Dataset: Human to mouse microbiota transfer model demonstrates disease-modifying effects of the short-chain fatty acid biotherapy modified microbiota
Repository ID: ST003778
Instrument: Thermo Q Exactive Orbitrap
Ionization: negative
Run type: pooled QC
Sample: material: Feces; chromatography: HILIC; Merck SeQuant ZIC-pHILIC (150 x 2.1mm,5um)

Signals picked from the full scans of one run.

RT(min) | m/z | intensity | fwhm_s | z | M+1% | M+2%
15.54 | 402.1034 | 1.5e6 | 19 | 1 | 20 | -
15.54 | 343.9945 | 8.4e5 | 46 | - | - | -
15.54 | 351.0385 | 3.8e5 | 22 | - | - | -
15.54 | 382.1358 | 3.0e5 | 38 | - | - | -
15.54 | 317.0535 | 2.8e5 | 14 | - | - | -
15.54 | 124.0165 | 2.7e5 | 6 | - | - | -
15.55 | 300.0844 | 1.5e6 | 22 | - | - | -
15.55 | 148.0331 | 1.3e6 | 28 | - | - | -
15.55 | 165.0555 | 9.6e5 | 19 | - | - | -
15.55 | 274.0553 | 4.9e5 | 22 | - | - | -
15.55 | 293.0457 | 3.1e5 | 6 | - | - | -
15.55 | 208.0284 | 3.0e5 | 17 | - | - | -
15.55 | 330.1429 | 2.9e5 | 6 | - | - | -
15.55 | 203.1036 | 2.8e5 | 19 | - | - | -
15.57 | 90.9712 | 1.4e6 | 15 | - | - | -
15.57 | 336.1488 | 4.3e5 | 19 | - | - | -
15.57 | 246.1457 | 3.8e5 | 15 | - | - | -
15.57 | 278.0879 | 3.5e5 | 25 | - | - | -
15.58 | 419.1303 | 2.1e6 | 20 | 1 | 20 | -
15.58 | 281.1253 | 8.9e5 | 13 | - | - | -
15.58 | 275.1247 | 8.3e5 | 16 | - | - | -
15.58 | 270.0615 | 5.1e5 | 19 | - | - | -
15.58 | 159.0537 | 3.4e5 | 13 | - | - | -
15.58 | 303.1197 | 3.1e5 | 22 | - | - | -
15.58 | 382.0921 | 2.7e5 | 8 | - | - | -
15.60 | 272.0770 | 8.3e5 | 27 | - | - | -
15.60 | 366.0496 | 7.9e5 | 28 | - | - | -
15.60 | 241.0929 | 6.6e5 | 26 | - | - | -
15.60 | 189.0514 | 5.4e5 | 17 | - | - | -
15.60 | 264.0512 | 3.8e5 | 20 | - | - | -
15.61 | 182.0127 | 2.6e6 | 14 | - | - | -
15.61 | 270.1206 | 5.3e5 | 19 | - | - | -
15.61 | 117.0262 | 5.3e5 | 19 | - | - | -
15.61 | 361.1248 | 4.0e5 | 17 | - | - | -
15.63 | 336.0933 | 1.9e6 | 33 | - | - | -
15.63 | 285.1203 | 1.3e6 | 22 | - | - | -
15.63 | 273.1452 | 1.0e6 | 19 | 1 | 24 | -
15.63 | 117.0104 | 6.8e5 | 14 | - | - | -
15.63 | 117.0304 | 4.0e5 | 8 | - | - | -
15.63 | 450.1993 | 3.2e5 | 16 | - | - | -
15.63 | 434.2136 | 3.0e5 | 26 | - | - | -
15.64 | 335.1458 | 2.5e6 | 21 | - | - | -
15.64 | 90.9712 | 1.5e6 | 4 | - | - | -
15.64 | 253.0565 | 1.2e6 | 20 | - | - | -
15.64 | 193.0351 | 8.3e5 | 20 | - | - | -
15.64 | 99.0086 | 7.3e5 | 14 | - | - | -
15.66 | 171.0410 | 1.0e6 | 14 | - | - | -
15.66 | 279.1071 | 3.7e5 | 13 | - | - | -
15.67 | 334.1254 | 1.6e6 | 15 | - | - | -
15.67 | 195.0410 | 9.3e5 | 16 | - | - | -
15.67 | 295.0859 | 4.0e5 | 17 | - | - | -
15.67 | 329.1469 | 3.8e5 | 16 | - | - | -
15.67 | 222.0773 | 3.5e5 | 17 | - | - | -
15.67 | 229.0827 | 3.1e5 | 17 | - | - | -
15.67 | 493.2803 | 2.8e5 | 63 | - | - | -
15.69 | 203.0672 | 1.4e6 | 33 | - | - | -
15.69 | 317.1470 | 6.9e5 | 15 | - | - | -
15.69 | 207.0157 | 6.1e5 | 16 | - | - | -
15.69 | 139.0011 | 4.9e5 | 15 | - | - | -
15.69 | 444.1804 | 3.6e5 | 17 | - | - | -
15.69 | 260.0235 | 3.2e5 | 16 | - | - | -
15.70 | 167.0348 | 1.9e6 | 16 | 1 | 10 | -
15.70 | 148.0613 | 7.4e5 | 16 | - | - | -
15.70 | 295.0670 | 4.9e5 | 17 | - | - | -
15.72 | 117.0339 | 9.7e5 | 9 | - | - | -
15.72 | 260.1249 | 7.1e5 | 14 | - | - | -
15.72 | 117.0068 | 6.0e5 | 10 | - | - | -
15.72 | 117.0022 | 4.4e5 | 5 | - | - | -
15.72 | 260.0403 | 3.1e5 | 15 | - | - | -
15.73 | 129.0192 | 2.0e6 | 19 | - | - | -
15.73 | 358.1616 | 1.9e6 | 17 | 1 | 20 | -
15.73 | 132.0665 | 1.5e6 | 14 | - | - | -
15.73 | 432.1739 | 8.9e5 | 29 | - | - | -
15.73 | 322.1140 | 7.7e5 | 17 | - | - | -
15.73 | 251.0557 | 6.7e5 | 17 | - | - | -
15.73 | 473.1499 | 4.1e5 | 48 | - | - | -
15.75 | 346.0555 | 1.4e6 | 15 | - | - | -
15.75 | 443.1778 | 1.3e6 | 30 | - | - | -
15.75 | 210.0517 | 5.1e5 | 16 | - | - | -
15.75 | 389.1239 | 4.2e5 | 20 | - | - | -
15.76 | 162.0770 | 1.6e6 | 15 | 1 | 8 | -
15.76 | 313.1401 | 1.4e6 | 27 | 1 | 16 | -
15.76 | 204.9810 | 4.6e5 | 72 | - | - | -
15.76 | 471.0847 | 3.8e5 | 16 | - | - | -
15.76 | 284.0892 | 2.9e5 | 16 | - | - | -
15.78 | 266.0882 | 6.3e5 | 16 | - | - | -
15.78 | 259.0820 | 5.5e5 | 34 | - | - | -
15.79 | 154.0509 | 8.2e5 | 16 | - | - | -
15.79 | 369.1659 | 5.9e5 | 15 | 1 | 25 | -
15.79 | 134.0471 | 4.4e5 | 19 | - | - | -
15.79 | 343.0876 | 4.4e5 | 17 | - | - | -
15.79 | 181.0505 | 3.6e5 | 16 | - | - | -
15.79 | 333.0593 | 3.0e5 | 13 | - | - | -
15.79 | 330.0953 | 2.9e5 | 17 | - | - | -
15.81 | 405.1145 | 2.5e6 | 18 | 1 | 18 | 7
15.81 | 223.0282 | 7.5e5 | 16 | - | - | -
15.81 | 154.9984 | 3.7e5 | 16 | - | - | -
15.83 | 233.0775 | 1.1e6 | 29 | - | - | -
15.83 | 111.0086 | 8.6e5 | 16 | - | - | -
15.83 | 365.0987 | 4.5e5 | 14 | - | - | -
